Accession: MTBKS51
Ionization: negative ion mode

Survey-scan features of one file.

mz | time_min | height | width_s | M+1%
708.550 | 16.91 | 2.8e1 | 5 | -
949.638 | 16.92 | 4.7e1 | 6 | -
117.921 | 16.92 | 3.1e1 | 5 | -
966.668 | 16.92 | 3.1e1 | 4 | -
784.621 | 16.92 | 2.4e1 | 5 | -
803.577 | 16.93 | 1.1e2 | 5 | -
883.638 | 16.93 | 6.0e1 | 10 | -
863.618 | 16.93 | 5.7e1 | 3 | -
719.523 | 16.93 | 5.5e1 | 4 | -
952.657 | 16.93 | 4.6e1 | 8 | -
944.658 | 16.93 | 3.6e1 | 4 | -
799.599 | 16.93 | 2.9e1 | 7 | -
941.663 | 16.93 | 2.6e1 | 5 | -
533.460 | 16.94 | 7.5e1 | 5 | -
688.511 | 16.94 | 3.0e1 | 4 | -
293.178 | 16.94 | 2.8e1 | 7 | -
853.606 | 16.94 | 2.3e1 | 3 | -
939.681 | 16.94 | 2.2e1 | 6 | -
673.490 | 16.95 | 4.7e1 | 5 | -
563.434 | 16.95 | 4.0e1 | 3 | -
1036.727 | 16.95 | 3.6e1 | 7 | -
979.638 | 16.95 | 2.9e1 | 4 | -
547.506 | 16.95 | 2.9e1 | 6 | -
349.238 | 16.95 | 6.1e1 | 3 | -
482.324 | 16.95 | 4.5e1 | 4 | -
946.657 | 16.95 | 4.1e1 | 2 | -
952.667 | 16.95 | 4.1e1 | 3 | -
164.838 | 16.95 | 2.8e1 | 5 | -
716.516 | 16.96 | 3.4e1 | 4 | -
144.926 | 16.96 | 3.2e1 | 3 | -
123.903 | 16.96 | 2.3e1 | 3 | -
752.555 | 16.97 | 2.2e1 | 6 | -
779.593 | 16.98 | 3.5e1 | 4 | -
485.285 | 16.99 | 5.2e1 | 4 | -
717.537 | 17.00 | 4.8e1 | 9 | -
1005.702 | 17.01 | 3.9e1 | 6 | -
563.440 | 17.01 | 7.6e1 | 6 | -
799.588 | 17.01 | 7.2e1 | 5 | -
593.471 | 17.01 | 5.0e1 | 3 | -
1007.698 | 17.01 | 4.5e1 | 5 | 91
783.606 | 17.02 | 1.1e2 | 3 | -
717.525 | 17.02 | 1.0e2 | 4 | -
965.677 | 17.02 | 1.0e2 | 9 | 59
957.683 | 17.02 | 9.7e1 | 7 | 78
755.537 | 17.02 | 9.1e1 | 5 | -
937.655 | 17.02 | 8.6e1 | 16 | -
949.649 | 17.02 | 8.3e1 | 5 | -
729.522 | 17.02 | 8.0e1 | 5 | -
763.576 | 17.02 | 7.9e1 | 9 | -
136.860 | 17.02 | 6.5e1 | 5 | -
897.642 | 17.02 | 6.4e1 | 3 | -
611.460 | 17.02 | 6.1e1 | 4 | -
878.641 | 17.02 | 6.0e1 | 3 | -
961.670 | 17.02 | 5.2e1 | 4 | -
567.461 | 17.02 | 5.1e1 | 3 | -
955.666 | 17.02 | 4.5e1 | 3 | -
939.638 | 17.02 | 4.1e1 | 6 | -
870.632 | 17.02 | 3.4e1 | 4 | -
1019.715 | 17.02 | 3.0e1 | 5 | -
277.142 | 17.02 | 2.5e1 | 4 | -
1035.707 | 17.03 | 1.1e2 | 5 | 68
801.566 | 17.03 | 1.1e2 | 6 | -
951.644 | 17.03 | 1.1e2 | 15 | 72
759.558 | 17.03 | 1.0e2 | 5 | -
921.653 | 17.03 | 9.9e1 | 10 | 43
943.667 | 17.03 | 9.8e1 | 3 | 67
731.525 | 17.03 | 9.6e1 | 4 | -
687.513 | 17.03 | 9.5e1 | 7 | -
740.565 | 17.03 | 9.4e1 | 5 | -
883.638 | 17.03 | 9.3e1 | 4 | 72
965.660 | 17.03 | 9.1e1 | 8 | 66
705.525 | 17.03 | 9.0e1 | 4 | -
263.164 | 17.03 | 9.0e1 | 40 | -
741.528 | 17.03 | 8.9e1 | 5 | -
710.543 | 17.03 | 8.9e1 | 3 | -
857.609 | 17.03 | 8.8e1 | 5 | 75
691.532 | 17.03 | 8.4e1 | 8 | -
855.621 | 17.03 | 8.3e1 | 4 | -
865.609 | 17.03 | 8.3e1 | 4 | -
920.674 | 17.03 | 8.1e1 | 8 | -
703.509 | 17.03 | 8.0e1 | 7 | -
927.650 | 17.03 | 7.9e1 | 9 | -
781.591 | 17.03 | 7.5e1 | 4 | -
993.695 | 17.03 | 7.5e1 | 7 | -
771.557 | 17.03 | 7.5e1 | 4 | -
1063.779 | 17.03 | 7.0e1 | 3 | -
692.526 | 17.03 | 6.8e1 | 3 | -
911.641 | 17.03 | 6.8e1 | 5 | -
679.508 | 17.03 | 6.3e1 | 5 | -
523.353 | 17.03 | 6.1e1 | 5 | -
675.527 | 17.03 | 5.5e1 | 4 | -
960.662 | 17.03 | 5.4e1 | 5 | -
555.434 | 17.03 | 5.2e1 | 4 | -
1022.695 | 17.03 | 5.1e1 | 4 | -
979.681 | 17.03 | 4.9e1 | 5 | 65
948.670 | 17.03 | 4.8e1 | 7 | -
880.623 | 17.03 | 4.3e1 | 6 | -
561.514 | 17.03 | 3.7e1 | 7 | -
469.341 | 17.03 | 3.3e1 | 6 | -
842.612 | 17.03 | 3.2e1 | 5 | -
592.193 | 17.04 | 8.1e1 | 3 | -
117.924 | 17.04 | 5.9e1 | 22 | -
892.644 | 17.04 | 5.4e1 | 4 | -
623.494 | 17.04 | 5.3e1 | 4 | -
716.524 | 17.04 | 5.2e1 | 7 | -
876.619 | 17.04 | 4.8e1 | 8 | -
828.595 | 17.04 | 4.8e1 | 6 | -
869.598 | 17.04 | 4.2e1 | 10 | -
172.835 | 17.04 | 3.2e1 | 4 | -
1023.702 | 17.05 | 5.6e1 | 4 | -
164.838 | 17.05 | 5.1e1 | 6 | -
767.576 | 17.05 | 5.0e1 | 2 | -
219.848 | 17.05 | 4.0e1 | 5 | -
199.805 | 17.06 | 9.8e1 | 35 | -
939.669 | 17.06 | 5.3e1 | 6 | -
113.925 | 17.06 | 4.9e1 | 23 | -
201.804 | 17.06 | 3.2e1 | 4 | -
921.663 | 17.06 | 4.8e1 | 4 | -
101.932 | 17.06 | 4.5e1 | 17 | -
779.616 | 17.07 | 2.2e1 | 4 | -
877.642 | 17.08 | 5.8e1 | 13 | -
735.527 | 17.08 | 5.1e1 | 7 | -
406.275 | 17.08 | 2.9e1 | 4 | -
144.922 | 17.09 | 3.7e1 | 27 | -
563.457 | 17.10 | 3.2e1 | 5 | -
583.507 | 17.10 | 2.4e1 | 4 | -
713.178 | 17.10 | 2.1e1 | 4 | -
710.554 | 17.11 | 3.5e1 | 4 | -
497.332 | 17.12 | 6.6e1 | 4 | -
957.653 | 17.12 | 5.6e1 | 4 | -
876.635 | 17.12 | 5.5e1 | 5 | -
682.526 | 17.12 | 5.3e1 | 6 | -
742.513 | 17.12 | 4.4e1 | 4 | -
533.457 | 17.12 | 4.0e1 | 5 | -
1037.720 | 17.12 | 3.3e1 | 2 | -
995.677 | 17.12 | 3.1e1 | 4 | -
761.607 | 17.12 | 3.0e1 | 6 | -
585.377 | 17.12 | 5.3e1 | 5 | -
601.417 | 17.12 | 2.3e1 | 5 | -
349.237 | 17.13 | 7.6e1 | 8 | -
803.563 | 17.13 | 7.4e1 | 5 | -
797.596 | 17.13 | 5.4e1 | 4 | -
865.606 | 17.13 | 5.0e1 | 6 | -
880.603 | 17.13 | 3.8e1 | 7 | -
637.475 | 17.13 | 3.5e1 | 6 | -
869.622 | 17.13 | 3.4e1 | 4 | -
200.854 | 17.13 | 2.8e1 | 3 | -
951.665 | 17.14 | 5.3e1 | 7 | -
947.666 | 17.14 | 4.8e1 | 5 | -
881.620 | 17.14 | 4.4e1 | 4 | -
1007.713 | 17.14 | 4.0e1 | 6 | -
689.528 | 17.14 | 3.9e1 | 3 | -
170.831 | 17.14 | 3.5e1 | 10 | -
325.184 | 17.14 | 3.3e1 | 3 | -
339.195 | 17.14 | 3.2e1 | 3 | -
712.534 | 17.15 | 5.9e1 | 9 | -
1035.704 | 17.16 | 7.9e1 | 8 | 72
599.375 | 17.16 | 7.9e1 | 3 | -
849.626 | 17.16 | 5.6e1 | 4 | -
797.576 | 17.16 | 5.4e1 | 6 | -
771.563 | 17.16 | 3.9e1 | 5 | -
137.893 | 17.16 | 2.1e1 | 7 | -
349.232 | 17.17 | 7.5e1 | 7 | -
965.649 | 17.17 | 6.7e1 | 4 | -
821.605 | 17.17 | 3.7e1 | 4 | -
936.658 | 17.17 | 3.1e1 | 6 | -
1064.762 | 17.17 | 2.9e1 | 6 | -
118.900 | 17.17 | 2.8e1 | 8 | -
727.521 | 17.17 | 1.0e2 | 3 | -
833.627 | 17.17 | 7.6e1 | 4 | -
728.513 | 17.17 | 6.3e1 | 6 | -
483.343 | 17.17 | 6.3e1 | 4 | -
468.325 | 17.17 | 4.1e1 | 5 | -
834.615 | 17.17 | 3.9e1 | 10 | -
909.630 | 17.17 | 3.4e1 | 3 | -
406.270 | 17.17 | 2.8e1 | 7 | -
1023.696 | 17.17 | 2.5e1 | 4 | -
601.436 | 17.17 | 2.3e1 | 3 | -
713.194 | 17.17 | 2.3e1 | 3 | -
794.396 | 17.18 | 6.1e1 | 7 | 57
755.543 | 17.18 | 4.8e1 | 4 | -
883.626 | 17.18 | 4.6e1 | 6 | -
743.483 | 17.18 | 3.8e1 | 6 | -
123.901 | 17.18 | 2.1e1 | 7 | -
577.451 | 17.19 | 6.7e1 | 3 | -
862.636 | 17.19 | 6.7e1 | 16 | -
741.529 | 17.19 | 6.2e1 | 5 | -
905.690 | 17.19 | 5.8e1 | 5 | -
776.582 | 17.19 | 4.9e1 | 5 | -
913.625 | 17.19 | 4.7e1 | 4 | -
944.681 | 17.19 | 4.4e1 | 9 | -
878.642 | 17.19 | 4.1e1 | 4 | -
952.672 | 17.19 | 4.1e1 | 8 | 94
748.526 | 17.19 | 3.3e1 | 6 | -
1020.722 | 17.19 | 2.7e1 | 11 | -
795.589 | 17.20 | 7.3e1 | 14 | -
136.864 | 17.20 | 6.7e1 | 5 | -
753.549 | 17.20 | 6.4e1 | 4 | -
849.602 | 17.20 | 5.6e1 | 5 | -
702.510 | 17.20 | 5.4e1 | 4 | -
